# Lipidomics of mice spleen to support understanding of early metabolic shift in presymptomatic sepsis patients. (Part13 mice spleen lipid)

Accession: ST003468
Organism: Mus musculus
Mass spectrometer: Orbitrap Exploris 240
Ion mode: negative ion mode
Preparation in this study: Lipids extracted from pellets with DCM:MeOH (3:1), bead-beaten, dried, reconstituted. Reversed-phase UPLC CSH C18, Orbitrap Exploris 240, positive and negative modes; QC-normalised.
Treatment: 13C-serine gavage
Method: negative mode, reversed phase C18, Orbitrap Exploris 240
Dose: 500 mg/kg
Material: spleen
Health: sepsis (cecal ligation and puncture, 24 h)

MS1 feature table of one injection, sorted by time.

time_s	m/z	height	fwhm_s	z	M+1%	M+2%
881	1174.290	1.0e6	3	1	85	53
881	241.056	9.5e5	3	-	-	-
881	1173.289	7.7e5	3	-	-	-
881	203.087	6.1e5	5	-	-	-
881	387.097	5.3e5	4	1	41	-
881	1247.306	2.8e5	4	1	107	102
881	362.941	2.4e5	5	-	-	-
881	877.215	2.4e5	3	-	-	-
881	1099.273	2.4e5	3	1	102	-
881	203.074	2.2e5	5	-	-	-
881	1473.119	2.0e5	3	1	92	-
881	1446.240	2.0e5	4	1	48	-
881	789.145	1.9e5	7	-	-	-
881	442.894	1.6e5	5	-	-	-
881	968.194	1.5e5	5	-	-	-
881	312.172	1.5e5	7	-	-	-
882	1236.151	3.2e5	5	1	114	71
882	1235.150	2.5e5	5	-	-	-
882	582.880	2.1e5	13	-	-	-
882	890.686	1.6e5	5	1	69	-
883	1312.188	5.9e5	4	1	52	-
883	650.867	1.7e5	6	-	-	-
883	743.139	1.5e6	6	1	66	51
883	1379.229	1.8e5	14	1	107	-
884	1451.261	2.4e5	8	1	125	-
884	1434.212	2.1e5	22	-	-	-
884	1374.247	1.9e5	6	1	117	-
885	1499.157	2.5e5	13	-	-	-
885	1298.168	2.1e5	3	1	100	94
885	1314.208	2.1e5	10	-	-	-
885	1306.208	2.0e5	3	-	-	-
886	1435.213	2.9e5	30	1	99	81
886	713.574	3.6e5	5	1	48	-
886	1433.212	1.8e5	10	-	-	-
887	221.025	2.2e5	26	-	-	-
887	784.403	2.1e5	4	1	47	94
887	219.845	1.9e5	7	-	-	-
887	261.892	1.6e5	7	-	-	-
888	1173.289	4.0e5	3	1	98	97
889	1324.140	2.0e5	3	1	43	-
